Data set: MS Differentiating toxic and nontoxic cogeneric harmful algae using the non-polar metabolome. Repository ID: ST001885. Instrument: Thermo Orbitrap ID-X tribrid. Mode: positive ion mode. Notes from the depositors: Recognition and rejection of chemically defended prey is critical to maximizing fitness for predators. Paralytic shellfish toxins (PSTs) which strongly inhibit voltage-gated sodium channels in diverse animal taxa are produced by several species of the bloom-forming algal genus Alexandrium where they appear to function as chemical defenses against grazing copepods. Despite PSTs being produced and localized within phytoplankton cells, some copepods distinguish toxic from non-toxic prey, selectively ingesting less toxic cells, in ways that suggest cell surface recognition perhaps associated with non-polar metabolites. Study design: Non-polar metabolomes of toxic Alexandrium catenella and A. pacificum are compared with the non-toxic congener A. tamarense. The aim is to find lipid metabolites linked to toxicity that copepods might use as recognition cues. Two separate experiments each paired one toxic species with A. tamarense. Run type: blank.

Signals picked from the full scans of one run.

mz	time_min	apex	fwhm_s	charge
978.942	9.65	3.7e5	4	1
934.880	9.65	1.4e5	5	1
992.958	9.66	2.8e5	4	1
913.819	9.66	1.5e5	3	1
472.455	9.66	8.4e4	79	-
457.436	9.66	6.6e4	38	-
1018.974	9.67	5.1e4	7	-
393.291	9.68	1.6e5	4	-
211.194	9.69	1.0e5	40	-
384.347	9.69	1.0e5	56	-
584.525	9.69	5.5e4	37	-
833.801	9.71	6.7e4	3	1
922.880	9.72	1.8e5	6	1
534.452	9.72	1.6e5	156	-
948.895	9.72	9.4e4	6	1
239.225	9.73	1.3e5	49	1
428.337	9.73	6.2e4	24	-
448.327	9.74	5.1e5	81	1
227.206	9.74	6.7e4	33	-
516.332	9.75	8.4e4	63	-
393.291	9.76	1.6e5	3	-
514.483	9.76	5.3e4	21	-
225.209	9.77	2.0e5	50	-
380.280	9.78	1.4e5	54	-
962.911	9.78	9.6e4	6	-
367.267	9.78	7.6e4	66	-
580.639	9.78	5.5e4	3	1
451.361	9.78	5.1e4	4	-
1020.989	9.79	8.4e4	7	1
1007.977	9.80	8.0e4	4	-
488.450	9.80	6.4e4	33	-
937.005	9.80	5.2e4	15	-
936.895	9.81	2.2e5	5	1
1006.974	9.81	7.5e4	9	-
963.914	9.82	6.4e4	6	-
506.420	9.83	2.1e5	159	-
366.264	9.85	2.5e5	142	-
383.331	9.85	1.2e5	43	-
392.313	9.85	6.0e4	23	-
465.377	9.86	1.4e5	83	1
950.911	9.86	1.3e5	5	1
150.027	9.86	1.2e5	45	-
861.831	9.86	5.2e4	3	-
310.310	9.86	5.1e4	32	-
515.442	9.87	6.5e4	50	-
471.452	9.87	2.4e5	152	-
474.435	9.87	1.2e5	137	-
528.499	9.87	5.2e4	12	-
1107.026	9.90	5.0e4	3	1
480.396	9.92	4.4e5	164	-
274.274	9.92	9.9e4	161	-
383.363	9.93	1.0e5	68	-
241.173	9.93	6.0e4	39	-
487.447	9.94	1.9e5	154	-
173.448	9.94	6.8e4	12	-
520.436	9.95	1.3e5	150	-
964.927	9.95	9.7e4	6	1
1036.008	9.95	5.2e4	11	-
439.426	9.96	8.0e4	32	-
385.379	9.97	5.8e4	12	-
608.670	9.97	5.7e4	3	-
502.316	9.98	2.4e5	140	-
485.468	9.98	1.5e5	121	-
354.337	9.99	5.3e4	24	-
205.086	10.00	3.1e5	16	-
336.326	10.02	7.2e4	88	-
1135.057	10.04	1.6e5	4	1
612.556	10.06	6.5e4	65	-
494.411	10.07	2.5e5	125	-
393.291	10.07	1.6e5	3	1
507.424	10.08	8.0e4	60	-
486.471	10.08	5.6e4	53	-
209.081	10.10	7.8e4	106	-
381.283	10.10	5.4e4	6	-
473.439	10.11	1.3e5	105	-
473.431	10.12	3.8e5	169	-
150.027	10.13	1.2e5	98	-
362.926	10.16	1.8e5	24	-
463.346	10.16	5.4e4	34	-
280.264	10.17	6.2e4	52	-
1163.088	10.18	2.3e5	4	1
216.923	10.20	2.3e5	38	-
415.273	10.20	9.4e4	11	-
503.320	10.24	7.3e4	57	-
415.211	10.25	1.7e5	190	-
173.449	10.25	7.1e4	17	-
393.291	10.25	1.5e5	6	-
453.442	10.28	5.9e4	7	-
205.086	10.29	3.0e5	42	-
480.841	10.29	6.6e4	29	-
218.920	10.31	9.6e4	112	-
350.342	10.32	5.4e4	25	-
393.291	10.34	1.7e5	7	-
464.373	10.36	4.6e5	161	-
1191.120	10.36	2.2e5	3	1
848.770	10.37	9.3e4	2	1
876.801	10.37	9.2e4	3	-
822.755	10.37	8.8e4	2	1
850.786	10.37	8.2e4	3	-
173.449	10.37	7.4e4	8	-
